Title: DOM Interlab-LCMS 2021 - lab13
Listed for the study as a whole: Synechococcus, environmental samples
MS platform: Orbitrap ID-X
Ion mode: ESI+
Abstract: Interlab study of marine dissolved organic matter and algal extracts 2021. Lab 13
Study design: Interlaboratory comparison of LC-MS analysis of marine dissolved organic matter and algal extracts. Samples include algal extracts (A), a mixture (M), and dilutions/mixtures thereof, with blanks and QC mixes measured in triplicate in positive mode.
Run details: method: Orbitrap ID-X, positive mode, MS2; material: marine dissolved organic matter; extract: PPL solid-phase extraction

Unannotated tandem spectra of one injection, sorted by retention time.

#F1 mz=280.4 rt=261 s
74.1 ... 73
113.1 ... 57
116.2 ... 97
120.2 ... 999
134.2 ... 330
136.2 ... 138
137.2 ... 140
176.3 ... 76
188.2 ... 281
189.2 ... 617
207.3 ... 118
220.3 ... 72
221.3 ... 171
221.3 ... 146
236.4 ... 73
249.4 ... 193
263.4 ... 247
264.4 ... 204

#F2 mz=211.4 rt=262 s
55.1 ... 68
69.1 ... 999
81.2 ... 89
86.1 ... 169
87.2 ... 73
95.2 ... 70
96.2 ... 379
97.2 ... 136
109.2 ... 81
112.2 ... 92
116.2 ... 105
129.2 ... 274
136.2 ... 76
154.2 ... 129
168.3 ... 166
173.5 ... 133
182.3 ... 149
200.2 ... 231

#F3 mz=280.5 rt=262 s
113.1 ... 113
120.2 ... 104
136.2 ... 294
160.2 ... 59
188.2 ... 999
189.2 ... 76
206.3 ... 168
220.3 ... 330
248.3 ... 106
262.4 ... 49
280.4 ... 626
280.4 ... 185
280.5 ... 398

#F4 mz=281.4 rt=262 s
120.2 ... 493
134.2 ... 200
136.2 ... 71
137.2 ... 72
150.2 ... 67
188.2 ... 146
189.2 ... 272
204.3 ... 74
221.3 ... 77
221.3 ... 125
236.4 ... 96
249.4 ... 141
263.4 ... 198
264.4 ... 230
281.4 ... 293
281.4 ... 999
281.5 ... 148

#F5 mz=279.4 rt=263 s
111.2 ... 376
113.1 ... 114
136.2 ... 311
147.2 ... 888
149.2 ... 132
188.2 ... 999
191.3 ... 204
206.3 ... 172
219.3 ... 205
219.3 ... 351
220.3 ... 349
221.3 ... 221
261.3 ... 134
261.4 ... 217
262.4 ... 121
279.4 ... 775
279.4 ... 640
279.4 ... 240

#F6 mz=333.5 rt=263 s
194.3 ... 53
214.3 ... 41
241.3 ... 211
242.3 ... 107
255.4 ... 62
275.4 ... 46
283.4 ... 83
287.4 ... 64
301.4 ... 103
315.4 ... 999
316.5 ... 122
333.4 ... 160
333.5 ... 661
333.5 ... 220
333.6 ... 46

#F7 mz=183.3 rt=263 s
67.1 ... 173
71.1 ... 261
81.2 ... 230
95.1 ... 403
95.2 ... 316
97.2 ... 196
99.1 ... 856
109.2 ... 173
114.1 ... 999
123.2 ... 620
123.2 ... 539
125.2 ... 261
137.2 ... 291
151.2 ... 338
155.3 ... 226
165.3 ... 294
183.2 ... 392
183.3 ... 537

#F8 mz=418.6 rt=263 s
111.2 ... 214
129.2 ... 319
149.2 ... 230
201.3 ... 360
319.4 ... 262
337.4 ... 333
337.5 ... 300
347.5 ... 235
355.5 ... 260
365.4 ... 287
365.5 ... 609
383.5 ... 547
383.5 ... 660
401.5 ... 261
401.5 ... 233
418.6 ... 620
418.6 ... 999
418.6 ... 713

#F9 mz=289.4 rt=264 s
57.1 ... 65
84.1 ... 117
96.1 ... 69
97.1 ... 43
98.2 ... 74
109.1 ... 66
126.2 ... 243
138.2 ... 999
144.2 ... 264
168.2 ... 127
173.5 ... 115
186.3 ... 150
229.4 ... 99
271.4 ... 67
271.4 ... 104
289.4 ... 342
289.4 ... 541
289.5 ... 108

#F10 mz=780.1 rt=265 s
138.2 ... 129
142.2 ... 298
144.2 ... 124
172.2 ... 119
173.5 ... 999
173.5 ... 478
187.3 ... 484
193.3 ... 118
253.4 ... 115
260.7 ... 109
290.5 ... 130
330.5 ... 338
359.5 ... 118
433.7 ... 121
576.9 ... 469
577.9 ... 173
762.1 ... 231
780.1 ... 202

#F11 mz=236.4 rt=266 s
81.2 ... 32
162.3 ... 33
162.3 ... 32
163.3 ... 72
164.3 ... 94
173.1 ... 16
173.5 ... 46
176.2 ... 29
176.3 ... 46
190.3 ... 48
204.3 ... 41
218.3 ... 57
218.4 ... 34
236.3 ... 16
236.3 ... 87
236.4 ... 434
236.4 ... 999
236.4 ... 401

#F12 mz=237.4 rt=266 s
91.1 ... 30
93.2 ... 29
107.2 ... 28
123.2 ... 45
163.2 ... 174
173.1 ... 38
177.2 ... 42
177.3 ... 45
177.3 ... 84
192.3 ... 37
205.3 ... 74
219.3 ... 39
219.4 ... 27
237.4 ... 999
237.4 ... 170
237.4 ... 110
237.4 ... 104
237.4 ... 67
